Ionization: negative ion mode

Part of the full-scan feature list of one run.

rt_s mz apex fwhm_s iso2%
296 810.116 5.2e1 4 -
296 455.034 5.1e1 6 -
296 180.075 3.8e1 5 -
296 463.127 3.8e1 3 -
296 395.000 6.5e1 5 -
296 484.990 5.8e1 6 -
298 392.986 4.1e1 3 -
299 179.068 1.8e2 4 -
299 420.979 6.3e1 3 -
299 465.933 4.6e1 9 -
299 143.952 4.1e1 5 -
299 133.011 7.2e2 4 3
299 164.042 6.4e2 5 -
299 115.000 3.1e2 4 -
299 421.987 6.9e1 6 -
299 533.156 6.3e1 4 -
299 463.928 6.2e1 8 -
301 137.010 5.1e1 9 -
301 494.065 1.9e3 3 -
304 519.176 5.6e1 4 -
305 389.119 4.5e1 6 -
306 207.024 7.9e1 4 -
306 427.100 6.1e1 4 -
307 416.098 4.2e2 4 -
312 116.926 5.0e1 19 -
314 678.132 4.1e1 6 -
316 121.028 4.3e1 4 -
316 500.151 9.6e1 4 -
316 416.101 5.8e1 4 -
317 462.082 1.2e3 4 18
317 501.148 5.8e1 4 -
317 223.054 5.0e1 3 -
317 478.078 6.9e2 5 -
317 480.080 1.2e2 6 -
318 561.001 3.9e1 4 -
319 223.058 5.7e1 5 -
320 781.280 4.6e1 2 -
321 837.305 4.7e1 6 -
322 757.219 3.6e1 6 -
323 385.144 4.7e1 5 -
325 500.150 1.3e2 5 -
326 591.160 6.5e2 5 9
339 225.109 7.3e1 3 -
339 387.166 3.9e1 6 -
340 225.112 7.2e1 5 -
340 387.159 3.8e1 6 -
343 543.165 4.7e1 7 -
344 663.253 6.2e1 2 -
345 591.162 4.6e2 6 -
345 736.077 4.7e1 4 -
346 807.300 4.7e1 4 -
348 807.283 4.2e1 5 -
350 137.008 4.7e1 12 -
355 137.010 3.8e1 6 -
356 430.118 4.8e1 5 -
356 519.312 6.2e1 8 -
360 476.097 1.3e3 6 17
361 492.093 7.2e2 7 24
361 353.101 8.1e1 8 -
361 341.101 3.9e1 5 -
362 371.111 5.3e1 6 -
364 591.166 9.3e1 12 -
365 137.006 4.7e1 34 -
371 591.162 9.2e1 20 -
378 519.313 8.3e1 6 -
381 641.115 4.4e1 10 -
388 623.195 5.2e1 5 -
393 137.007 3.8e1 10 -
403 137.006 4.1e1 3 -
417 137.008 4.5e1 20 -
439 137.006 3.9e1 4 -
442 137.009 3.7e1 3 -
447 137.006 4.3e1 5 -
457 137.007 3.9e1 66 -
479 563.103 5.1e1 6 -
501 137.009 4.6e1 39 -
523 115.919 4.3e1 20 -
534 137.005 4.2e1 5 -
538 530.081 2.3e2 12 9
551 531.084 3.9e1 7 -
559 531.092 3.8e1 5 -
572 125.873 3.8e1 19 -
587 115.919 4.8e1 74 -
623 125.871 4.3e1 27 -
640 115.919 5.7e1 40 -
648 137.008 4.1e1 32 -
668 197.810 4.2e1 11 -
684 265.143 5.1e1 6 -
693 265.143 4.8e1 6 -
712 265.143 4.0e1 6 -
729 137.007 3.8e1 17 -
742 137.007 4.2e1 8 -
752 311.164 4.2e1 9 -
754 485.275 4.3e1 11 -
770 170.831 3.7e1 18 -
771 485.275 6.3e1 18 -
774 311.165 4.4e1 24 -
789 485.276 7.7e1 24 -
811 134.890 4.5e1 3 -
819 485.273 5.0e1 7 -
827 134.892 4.6e1 14 -
852 117.924 3.9e1 14 -
858 199.848 3.7e1 18 -
869 325.178 4.5e1 13 -
878 117.927 3.8e1 19 -
889 136.887 3.9e1 11 -
892 325.184 3.9e1 6 -
897 325.177 5.0e1 9 -
906 199.852 6.2e1 18 -
908 134.893 9.4e1 90 -
908 136.892 3.9e1 18 -
909 144.922 4.6e1 17 -
910 200.854 5.7e1 16 -
912 136.890 3.8e1 6 -
912 101.929 3.7e1 11 -
913 395.254 3.6e1 6 -
914 216.853 6.0e1 9 -
914 144.918 4.2e1 4 -
917 199.848 9.1e1 26 -
917 405.260 8.6e1 11 -
919 136.892 4.1e1 14 -
920 216.848 5.9e1 6 -
920 125.927 4.6e1 37 -
922 216.853 5.2e1 12 -
931 117.925 8.3e1 65 -
932 144.923 4.6e1 5 -
932 293.173 3.7e1 15 -
933 116.923 3.7e2 110 -
933 199.850 9.2e1 17 -
933 216.853 4.9e1 22 -
938 125.928 5.6e1 38 -
938 216.849 4.7e1 5 -
940 405.263 1.2e2 55 -
944 144.920 4.8e1 18 -
949 355.155 6.2e1 5 -
949 101.931 4.9e1 28 -
953 200.853 1.0e2 6 -
953 101.934 4.1e1 6 -
955 144.921 4.6e1 10 -
957 467.310 1.6e2 7 -
958 216.850 3.8e1 10 -
958 113.925 4.5e1 55 -
958 101.931 4.4e1 4 -
959 136.891 3.9e1 20 -
960 199.849 1.0e2 22 -
962 136.891 3.9e1 4 -
963 199.847 8.7e1 3 -
967 117.923 7.0e1 32 -
968 201.856 3.9e1 10 -
968 117.927 6.5e1 7 -
971 199.849 9.4e1 24 -
972 234.817 4.7e1 10 -
979 683.497 2.2e2 12 -
984 234.817 3.7e1 8 -
985 423.320 5.5e1 4 -
986 572.423 3.0e2 14 10
986 495.307 1.8e2 6 -
987 101.929 3.7e1 4 -
988 573.430 1.1e2 12 -
992 523.343 5.9e1 4 -
995 451.313 8.2e2 4 7
995 683.501 4.5e1 6 -
996 101.931 4.0e1 17 -
997 467.340 6.6e1 3 -
997 713.462 5.0e1 6 -
1004 136.889 4.5e1 3 -
1007 683.498 4.3e1 3 -
1009 572.428 3.8e1 3 -
1013 405.262 1.1e2 6 -
1013 805.611 3.6e1 5 -
1014 101.928 3.7e1 13 -
1014 437.335 4.0e2 4 -
1017 805.600 4.1e1 4 -
1019 791.484 1.1e2 4 -
1021 451.315 8.3e1 10 -
1022 495.342 1.1e2 4 -
1022 113.925 4.7e1 23 -
1022 115.914 4.8e2 168 -
1023 465.325 1.6e3 3 8
1023 101.931 5.9e1 37 -
1024 117.922 5.8e1 29 -
1024 199.849 1.1e2 28 -
1024 218.824 6.4e1 18 -
1024 135.892 3.8e1 5 -
1025 479.312 1.8e2 4 -
1025 200.855 1.5e2 93 -
1025 699.489 5.1e1 6 -
1026 805.621 4.6e1 4 -
1027 697.497 5.5e1 5 -
1029 481.325 3.7e2 7 -
1031 451.349 5.3e2 3 -
1031 234.818 8.1e1 11 -
1031 144.922 6.5e1 23 -
1034 113.923 4.2e1 4 -
1036 669.514 1.9e2 7 -
1036 479.336 9.9e1 5 -
1038 805.625 3.9e1 11 -
1039 234.818 6.6e1 12 -
1040 117.923 5.9e1 30 -
1042 681.528 4.3e1 4 -
1043 699.493 5.8e1 17 -
1043 218.823 5.1e1 6 -
1043 805.606 4.9e1 9 -
1043 201.852 3.8e1 16 -
1044 697.499 6.8e1 4 -
1044 134.891 2.8e2 56 -
1044 681.515 3.9e1 4 -
1045 199.851 9.3e1 13 -
1045 101.929 4.8e1 3 -
1045 118.899 3.6e1 14 -
1046 112.984 1.3e2 94 -
1046 136.890 1.2e2 49 -
1047 467.312 6.7e1 9 -
1049 218.826 4.5e1 4 -
1050 667.509 4.9e1 8 -
1052 805.613 3.9e1 7 -
1054 406.264 4.6e1 15 -
1055 485.273 3.6e1 12 -
1055 113.925 5.9e1 48 -
1056 669.479 1.1e2 6 -
1056 123.900 7.8e1 5 -
1056 114.935 7.2e1 7 -
1056 125.900 5.9e1 7 -
1056 212.834 4.6e1 3 -
1057 132.867 5.7e1 11 -
1058 405.262 2.1e2 49 -
1058 406.266 4.5e1 11 -
1059 805.613 4.8e1 6 -
1060 529.419 3.7e1 7 -
1061 719.457 3.8e1 3 -
1062 697.474 2.2e2 6 24
1063 117.923 5.8e1 13 -
1063 451.325 3.9e1 6 -
1064 117.920 5.2e1 6 -
1064 465.323 4.0e1 2 -
1066 200.855 7.9e1 9 -
1066 144.922 6.2e1 25 -
1068 199.849 6.1e1 5 -
1069 146.899 4.0e2 2 -
1069 114.938 2.7e2 3 -
1069 695.605 1.9e2 3 -
1069 326.746 7.1e1 3 -
1070 180.859 6.3e2 2 -
1070 138.867 3.5e2 3 -
1070 184.858 2.0e2 3 -
1070 145.930 9.9e1 3 -
1070 146.937 7.6e1 3 -
1070 168.833 4.3e2 2 -
1070 174.827 2.7e2 3 -
1070 322.758 6.5e1 3 -
1071 172.829 2.8e2 6 -
1071 102.947 1.0e2 2 -
1071 115.919 8.9e1 3 -
1071 207.830 5.7e1 11 -
1071 117.927 4.6e1 6 -
1072 129.868 4.3e1 6 -
1073 201.800 2.9e2 2 -
1073 241.794 1.5e2 4 -
1073 193.814 1.5e2 2 -
1073 158.846 1.2e2 3 -
1073 269.737 8.4e1 3 -
1073 198.810 7.5e1 2 -
1073 166.833 6.9e1 3 -
1073 163.844 6.2e1 6 -
1073 277.771 4.3e1 4 -
1074 141.867 9.2e1 4 -
1074 126.880 8.7e1 8 -
1074 206.825 5.7e1 5 -
1074 128.877 5.5e1 9 -
1074 190.829 3.9e1 4 -
1074 127.870 1.3e2 8 -
1074 208.822 5.1e1 5 -
1074 179.840 4.2e1 3 -
1074 157.862 3.9e1 4 -
1075 125.872 1.8e2 7 -
1075 287.790 5.7e1 3 -
1075 137.007 3.6e1 6 -
1076 253.834 5.0e1 10 -
1076 134.871 4.2e1 7 -
1076 170.872 3.9e1 4 -
1077 145.929 5.0e1 4 -
1077 262.853 9.8e1 17 -
1077 180.897 8.3e1 9 -
1077 136.907 8.2e1 8 -
1077 172.865 4.7e1 6 -
1077 136.868 3.9e1 4 -
1077 182.895 3.8e1 9 -
1078 560.671 4.5e1 4 -
1079 420.777 5.2e1 9 -
1079 654.639 4.2e1 6 -
1079 102.947 1.5e2 16 -
1079 687.623 4.1e1 5 -
1080 263.863 1.2e2 9 -
1080 424.778 4.6e1 13 -
1080 190.924 1.3e2 14 -
1081 145.930 4.8e1 11 -
1081 190.926 1.5e2 6 -
1081 217.859 9.4e1 15 -
1081 173.868 9.0e1 16 -
1081 174.874 6.3e1 15 -
1081 615.692 4.6e1 6 -
1082 453.780 5.7e1 5 -
1082 671.624 4.3e1 11 -
1082 537.706 3.8e1 5 -
1082 572.689 3.7e1 5 -
1082 263.860 1.1e2 6 -
1082 352.848 5.4e1 12 -
1082 525.707 4.6e1 11 -
1082 716.616 3.8e1 9 -
1083 307.851 1.2e2 13 -
1083 218.864 6.2e1 10 -
1084 146.935 1.4e2 17 -
1084 541.698 4.2e1 6 -
1084 180.896 4.2e1 4 -
1086 453.776 4.7e1 7 -
1088 263.863 7.3e1 9 -
1090 352.843 3.9e1 5 -
1094 307.853 4.8e1 5 -
1097 173.867 3.9e1 12 -
1110 190.924 4.0e1 8 -
